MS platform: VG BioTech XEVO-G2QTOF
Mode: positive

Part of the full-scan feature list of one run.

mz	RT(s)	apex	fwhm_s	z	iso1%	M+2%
163.036	615	2.6e2	1	-	-	-
186.984	615	2.4e2	3	-	-	-
149.929	615	2.3e2	3	-	-	-
95.043	615	1.4e2	2	-	-	-
91.503	616	2.7e2	4	-	-	-
151.033	616	1.8e2	5	-	-	-
149.019	616	1.6e2	2	-	-	-
449.105	616	1.4e2	4	-	-	-
608.286	616	1.8e2	2	-	-	-
149.023	616	1.5e2	3	-	-	-
109.521	616	1.2e2	3	-	-	-
131.530	616	1.5e2	4	-	-	-
284.915	616	1.4e2	5	-	-	-
90.509	617	2.3e2	1	-	-	-
251.140	617	1.6e2	3	-	-	-
701.275	617	1.6e2	3	-	-	-
224.164	617	5.7e2	17	-	-	-
141.982	617	2.9e2	6	-	-	-
171.149	617	1.4e2	5	-	-	-
283.265	618	5.5e2	5	1	19	-
163.038	618	3.0e2	3	-	-	-
226.181	618	1.3e2	4	-	-	-
171.145	618	1.2e2	5	-	-	-
139.990	618	3.0e2	4	-	-	-
91.501	619	1.7e2	2	-	-	-
608.286	619	1.5e2	3	-	-	-
354.410	619	1.5e2	4	-	-	-
113.014	620	2.5e2	1	-	-	-
142.122	620	4.2e2	8	-	-	-
90.503	620	3.6e2	2	-	-	-
255.230	620	1.8e2	4	-	-	-
190.960	621	1.3e2	1	-	-	-
186.976	621	1.8e2	2	-	-	-
147.930	621	1.9e2	3	-	-	-
409.267	621	1.4e2	1	-	-	-
94.044	622	2.8e2	2	-	-	-
169.085	622	2.1e2	7	-	-	-
240.158	622	1.8e2	2	-	-	-
223.987	622	2.9e2	2	-	-	-
195.997	622	1.3e2	2	-	-	-
160.985	622	1.3e2	1	-	-	-
130.049	622	2.5e2	6	-	-	-
121.064	623	1.7e2	2	-	-	-
624.280	623	2.2e2	4	-	-	-
188.956	623	1.9e2	3	-	-	-
267.265	623	1.3e2	2	-	-	-
85.075	623	1.5e2	3	-	-	-
182.963	623	2.8e2	3	-	-	-
163.036	623	2.8e2	1	-	-	-
151.037	623	1.6e2	4	-	-	-
608.290	624	1.5e2	4	-	-	-
297.239	624	1.4e2	8	-	-	-
151.033	624	2.5e2	3	-	-	-
142.990	624	1.3e2	3	-	-	-
140.993	625	2.3e2	3	-	-	-
112.518	625	3.9e2	2	-	-	-
186.975	625	2.3e2	2	-	-	-
284.263	625	2.1e2	1	-	-	-
267.269	625	1.8e2	1	-	-	-
255.231	625	2.5e2	2	-	-	-
139.987	626	5.7e2	14	-	-	-
355.098	626	1.7e2	1	-	-	-
163.041	626	3.0e2	2	-	-	-
149.024	626	1.3e2	6	-	-	-
624.246	626	1.3e2	3	-	-	-
624.271	626	1.8e2	3	-	-	-
91.502	626	2.5e2	6	-	-	-
91.504	627	2.1e2	5	-	-	-
279.236	627	1.3e2	2	-	-	-
140.999	627	1.7e2	2	-	-	-
173.132	627	3.4e2	4	-	-	-
141.983	627	2.0e2	7	-	-	-
188.956	627	1.7e2	4	-	-	-
101.069	627	1.6e2	7	-	-	-
130.050	627	2.2e2	1	-	-	-
149.928	627	1.3e2	5	-	-	-
267.265	628	1.6e2	4	-	-	-
190.959	628	1.4e2	2	-	-	-
90.505	628	7.8e2	4	-	-	-
156.988	628	2.0e2	2	-	-	-
625.300	628	1.9e2	4	-	-	-
281.245	628	1.8e2	4	-	-	-
148.064	628	1.5e2	1	-	-	-
223.987	628	3.0e2	6	-	-	-
639.281	630	2.1e2	4	-	-	-
354.411	630	1.3e2	3	-	-	-
90.509	630	3.2e2	2	-	-	-
640.276	630	1.5e2	3	-	-	-
148.059	630	1.6e2	5	-	-	-
113.017	631	3.9e2	6	-	-	-
639.248	631	1.8e2	4	-	-	-
169.086	631	2.0e2	1	-	-	-
140.993	631	2.0e2	2	-	-	-
255.213	631	1.8e2	2	-	-	-
284.262	631	1.7e2	1	-	-	-
255.229	631	1.7e2	5	-	-	-
160.981	631	1.3e2	1	-	-	-
624.285	631	2.0e2	3	-	-	-
532.329	631	1.4e2	2	-	-	-
267.268	632	2.1e2	2	-	-	-
165.984	632	1.5e2	2	-	-	-
102.129	632	1.8e2	1	-	-	-
148.063	632	1.9e2	2	-	-	-
147.930	632	1.8e2	6	-	-	-
142.989	632	1.5e2	2	-	-	-
91.503	632	2.3e2	5	-	-	-
267.262	633	1.7e2	3	-	-	-
141.982	633	3.8e2	3	-	-	-
143.959	633	1.4e2	1	-	-	-
449.107	633	1.4e2	5	-	-	-
109.524	633	1.3e2	2	-	-	-
579.291	633	2.0e2	4	-	-	-
224.990	633	1.6e2	1	-	-	-
156.987	633	1.4e2	1	-	-	-
112.523	634	1.6e2	2	-	-	-
284.265	634	1.3e2	2	-	-	-
112.519	634	2.7e2	2	-	-	-
131.532	634	3.3e2	3	-	-	-
163.038	634	3.3e2	3	-	-	-
101.072	635	2.0e2	2	-	-	-
140.998	635	3.0e2	1	-	-	-
223.984	635	2.0e2	2	-	-	-
142.121	635	1.9e2	4	-	-	-
186.979	635	3.3e2	4	1	17	-
149.931	635	2.0e2	6	-	-	-
622.243	636	3.6e2	3	-	-	-
132.531	636	1.8e2	1	-	-	-
199.175	636	1.4e2	2	-	-	-
284.913	637	2.5e2	2	-	-	-
267.265	637	1.7e2	2	-	-	-
623.258	637	8.4e2	2	1	53	-
624.232	637	2.0e2	1	-	-	-
188.957	637	1.7e2	4	-	-	-
267.271	638	2.0e2	4	-	-	-
142.123	638	3.9e2	2	-	-	-
623.250	638	7.5e2	2	-	-	-
281.248	638	1.8e2	3	-	-	-
85.076	638	1.6e2	1	-	-	-
223.988	638	4.1e2	8	-	-	-
190.958	638	2.0e2	3	-	-	-
110.021	638	1.7e2	4	-	-	-
140.991	639	1.6e2	3	-	-	-
186.982	640	3.5e2	12	-	-	-
131.533	640	3.1e2	4	-	-	-
109.520	640	1.3e2	4	-	-	-
182.961	641	1.8e2	2	-	-	-
156.992	641	1.5e2	4	-	-	-
283.263	641	4.7e2	7	-	-	-
169.085	641	2.1e2	5	-	-	-
132.531	641	1.7e2	1	-	-	-
195.993	641	1.4e2	5	-	-	-
286.906	641	1.3e2	7	-	-	-
142.120	642	2.8e2	3	-	-	-
153.128	642	1.8e2	2	-	-	-
91.507	642	1.8e2	5	-	-	-
180.007	642	1.4e2	1	-	-	-
140.994	643	3.0e2	3	-	-	-
99.511	643	1.3e2	2	-	-	-
111.521	643	5.8e2	10	-	-	-
223.991	643	2.8e2	2	-	-	-
113.017	644	3.5e2	4	-	-	-
121.065	644	1.9e2	2	-	-	-
281.242	644	1.3e2	4	-	-	-
188.959	644	2.8e2	2	-	-	-
131.533	644	2.5e2	2	-	-	-
156.990	644	2.4e2	2	-	-	-
91.499	644	1.7e2	4	-	-	-
267.266	644	3.0e2	7	-	-	-
182.964	644	1.6e2	2	-	-	-
256.912	644	1.5e2	2	-	-	-
141.984	645	2.3e2	2	-	-	-
610.275	645	1.5e2	3	-	-	-
90.507	645	4.4e2	2	-	-	-
112.518	645	4.3e2	4	-	-	-
110.020	645	2.0e2	3	-	-	-
99.513	645	1.7e2	2	-	-	-
256.919	645	1.4e2	3	-	-	-
173.131	646	1.5e2	2	-	-	-
91.504	646	1.9e2	3	-	-	-
163.038	647	1.4e2	6	-	-	-
623.280	648	3.7e2	4	1	52	-
645.228	648	2.4e2	5	-	-	-
677.383	651	2.4e2	4	-	-	-
645.215	651	2.3e2	6	-	-	-
363.310	651	1.5e2	4	-	-	-
640.434	651	3.6e2	5	-	-	-
684.483	651	2.1e2	4	-	-	-
163.041	651	1.6e2	2	-	-	-
299.261	651	1.4e2	5	-	-	-
715.285	651	1.4e2	4	-	-	-
275.254	651	1.4e2	3	-	-	-
284.269	652	4.4e2	3	-	-	-
547.368	652	2.7e2	2	-	-	-
636.258	652	2.1e2	5	-	-	-
381.075	652	1.4e2	4	-	-	-
167.106	652	1.4e2	2	-	-	-
510.398	652	1.3e2	5	-	-	-
188.959	653	6.9e2	3	-	-	-
639.286	653	4.9e2	3	-	-	-
605.254	653	2.9e2	3	-	-	-
614.480	653	2.5e2	5	-	-	-
121.065	653	2.1e2	9	-	-	-
639.166	653	1.9e2	11	-	-	-
111.115	653	1.5e2	4	-	-	-
459.310	653	4.8e2	3	-	-	-
255.234	653	3.8e2	9	-	-	-
465.375	653	2.9e2	2	-	-	-
263.237	653	2.5e2	6	-	-	-
685.286	653	2.4e2	7	-	-	-
624.260	653	2.2e2	4	-	-	-
407.290	653	1.7e2	4	-	-	-
284.912	653	1.5e2	7	-	-	-
97.100	653	1.3e2	4	-	-	-
599.644	654	5.1e2	4	-	-	-
142.126	654	4.5e2	3	-	-	-
297.239	654	3.8e2	18	-	-	-
639.298	654	3.1e2	8	-	-	-
570.465	654	2.7e2	4	-	-	-
438.387	654	2.5e2	2	-	-	-
631.399	654	2.2e2	7	-	-	-
526.442	654	2.2e2	7	-	-	-
723.455	654	1.7e2	5	-	-	-
570.580	654	1.5e2	7	-	-	-
623.271	654	4.5e2	4	-	-	-
482.411	654	4.2e2	4	-	-	-
547.365	654	3.9e2	6	-	-	-
465.383	654	3.1e2	7	1	27	-
381.083	654	1.4e2	11	-	-	-
279.232	655	7.1e2	7	-	-	-
526.431	655	3.8e2	6	-	-	-
268.279	655	3.0e2	14	-	-	-
223.987	655	2.9e2	8	-	-	-
265.253	655	2.7e2	12	-	-	-
235.206	655	2.4e2	6	-	-	-
679.439	655	2.4e2	9	-	-	-
482.402	655	2.2e2	11	-	-	-
251.187	655	1.9e2	13	-	-	-
109.100	655	1.7e2	10	-	-	-
640.273	655	1.6e2	7	-	-	-
123.118	655	1.4e2	9	-	-	-
597.459	655	1.4e2	5	-	-	-
181.123	656	7.6e2	6	-	-	-
377.326	656	7.6e2	9	1	25	-
421.354	656	5.1e2	6	-	-	-
615.411	656	5.0e2	7	1	41	-
415.285	656	3.9e2	11	-	-	-
110.020	656	3.6e2	6	-	-	-
149.026	656	3.6e2	6	-	-	-
438.379	656	3.1e2	6	-	-	-
570.451	656	2.6e2	11	-	-	-
435.293	656	2.6e2	6	-	-	-
383.254	656	1.5e2	7	-	-	-
680.451	656	1.4e2	7	-	-	-
620.254	658	6.2e2	7	-	-	-
249.258	658	5.4e2	8	-	-	-
482.397	658	4.8e2	8	-	-	-
503.339	658	4.5e2	10	-	-	-
371.257	658	3.9e2	8	-	-	-
415.278	658	3.9e2	13	-	-	-
460.311	658	3.1e2	8	-	-	-
655.282	658	2.9e2	4	-	-	-
635.416	658	2.9e2	14	-	-	-
614.491	658	2.3e2	10	-	-	-
673.267	658	2.3e2	5	-	-	-
422.375	658	2.2e2	7	-	-	-
547.346	658	1.9e2	7	-	-	-
354.418	658	1.8e2	7	-	-	-
195.126	658	1.5e2	8	-	-	-
335.197	658	1.4e2	16	-	-	-
743.437	658	1.4e2	9	-	-	-
282.275	658	1.3e2	9	-	-	-
149.022	659	6.0e2	12	-	-	-
171.149	659	4.5e2	12	-	-	-
255.231	659	3.0e2	13	-	-	-
655.317	659	3.0e2	10	-	-	-
169.085	659	2.3e2	9	-	-	-
525.219	659	2.3e2	16	-	-	-
187.124	659	2.0e2	13	-	-	-
269.247	659	1.8e2	10	-	-	-
439.382	659	1.6e2	9	-	-	-
235.135	659	1.6e2	10	-	-	-
293.213	659	1.5e2	10	-	-	-
441.114	659	1.3e2	11	-	-	-
268.082	660	2.6e2	13	-	-	-
255.226	660	2.4e2	10	-	-	-
723.461	660	2.4e2	4	-	-	-
351.197	660	1.5e2	20	-	-	-
199.170	660	1.3e2	10	-	-	-
245.119	661	3.7e2	7	-	-	-
279.164	661	1.6e2	13	-	-	-
391.283	662	3.0e2	8	-	-	-
170.096	662	2.3e2	22	-	-	-
198.152	662	2.1e2	24	-	-	-
225.166	663	7.6e2	27	-	-	-
270.279	666	6.4e2	5	-	-	-
625.259	666	5.1e2	14	-	-	-
146.980	666	4.0e2	28	-	-	-
685.274	666	3.1e2	10	-	-	-
184.986	666	1.9e2	23	-	-	-
136.020	666	1.5e2	27	-	-	-
124.088	667	2.4e2	18	-	-	-
142.096	667	1.3e2	13	-	-	-
200.163	669	2.7e2	12	-	-	-
198.145	669	1.9e2	14	-	-	-
657.275	670	3.2e2	12	-	-	-
660.255	670	2.0e2	8	-	-	-
642.259	671	8.1e2	6	1	33	-
657.254	671	7.9e2	7	-	-	-
632.221	671	4.1e2	8	-	-	-
658.268	671	3.5e2	5	-	-	-
685.250	671	2.7e2	14	-	-	-
640.269	671	2.4e2	13	-	-	-
651.242	671	2.1e2	14	-	-	-
271.276	674	6.7e2	6	-	-	-
429.296	674	2.4e2	7	-	-	-
615.403	674	2.2e2	11	-	-	-
142.099	674	2.2e2	10	-	-	-
236.139	674	1.8e2	17	-	-	-
195.124	674	1.7e2	10	-	-	-
517.350	674	1.2e2	8	-	-	-
299.199	675	6.9e2	3	-	-	-
240.159	675	5.7e2	28	-	-	-
451.295	675	1.6e2	3	-	-	-
540.446	675	1.3e2	10	-	-	-
381.240	675	1.3e2	15	-	-	-
270.273	675	1.3e2	12	-	-	-
226.178	676	6.2e2	26	-	-	-
184.133	676	3.6e2	7	-	-	-
207.157	676	2.1e2	25	-	-	-
242.282	676	1.5e2	16	-	-	-
496.421	676	1.5e2	5	-	-	-
104.107	677	7.5e2	21	-	-	-
235.185	677	3.8e2	5	-	-	-
254.155	677	3.2e2	17	-	-	-
295.227	677	1.3e2	13	-	-	-
384.350	678	7.8e2	4	-	-	-
124.084	678	3.1e2	8	-	-	-
254.151	678	2.8e2	16	-	-	-
191.962	678	1.8e2	22	-	-	-
236.962	678	1.6e2	16	-	-	-
284.330	678	1.4e2	13	-	-	-
422.310	679	8.4e2	6	-	-	-
171.148	679	4.8e2	7	-	-	-
479.281	679	2.5e2	5	-	-	-
279.093	679	2.0e2	8	-	-	-
615.410	679	1.9e2	4	-	-	-
283.257	679	1.9e2	7	-	-	-
245.116	680	7.0e2	12	-	-	-
200.164	680	4.0e2	8	-	-	-
200.125	680	1.3e2	13	-	-	-
102.072	680	1.3e2	23	-	-	-
112.087	682	3.7e2	12	-	-	-
130.157	682	3.1e2	30	-	-	-
349.180	682	2.8e2	19	-	-	-
200.160	682	2.4e2	11	-	-	-
354.402	682	2.1e2	30	-	-	-
347.185	683	2.3e2	14	-	-	-
781.513	683	1.3e2	11	-	-	-
673.285	684	3.6e2	10	-	-	-
647.269	684	3.4e2	10	-	-	-
653.268	684	1.7e2	8	-	-	-
710.405	684	1.4e2	8	-	-	-
654.274	686	1.8e2	8	-	-	-
275.129	686	1.7e2	17	-	-	-
242.285	687	1.9e2	13	-	-	-
331.151	687	1.3e2	18	-	-	-
354.412	689	4.0e2	15	-	-	-
143.126	689	3.5e2	7	-	-	-
654.306	689	3.2e2	7	-	-	-
202.185	689	1.3e2	13	-	-	-
985.642	690	7.1e2	11	1	55	-
245.113	690	6.3e2	8	-	-	-
279.162	690	6.0e2	9	-	-	-
501.842	690	4.3e2	8	-	-	-
534.818	690	3.9e2	5	-	-	-
226.180	690	3.3e2	10	-	-	-
920.688	690	3.1e2	7	-	-	-
944.625	690	1.8e2	4	-	-	-
284.333	690	1.7e2	10	-	-	-
942.627	691	7.9e2	7	-	-	-
788.613	691	3.7e2	10	-	-	-
523.856	691	3.3e2	9	-	-	-
985.675	691	3.0e2	7	-	-	-
646.261	691	2.8e2	7	-	-	-
556.329	691	2.2e2	13	-	-	-
541.207	691	1.5e2	6	-	-	-
375.219	691	1.3e2	7	-	-	-
1030.683	691	1.3e2	9	-	-	-
490.786	692	3.1e2	16	2	95	-
171.148	692	2.9e2	14	-	-	-
832.636	692	2.8e2	6	-	-	-
381.169	692	1.4e2	13	-	-	-
985.605	692	1.3e2	10	-	-	-
184.983	692	1.3e2	13	-	-	-
700.569	693	4.2e2	7	-	-	-
744.585	693	3.7e2	10	-	-	-
527.238	693	1.9e2	19	-	-	-
170.098	693	1.7e2	10	-	-	-
512.806	694	5.0e2	9	-	-	-
501.829	694	3.0e2	10	-	-	-
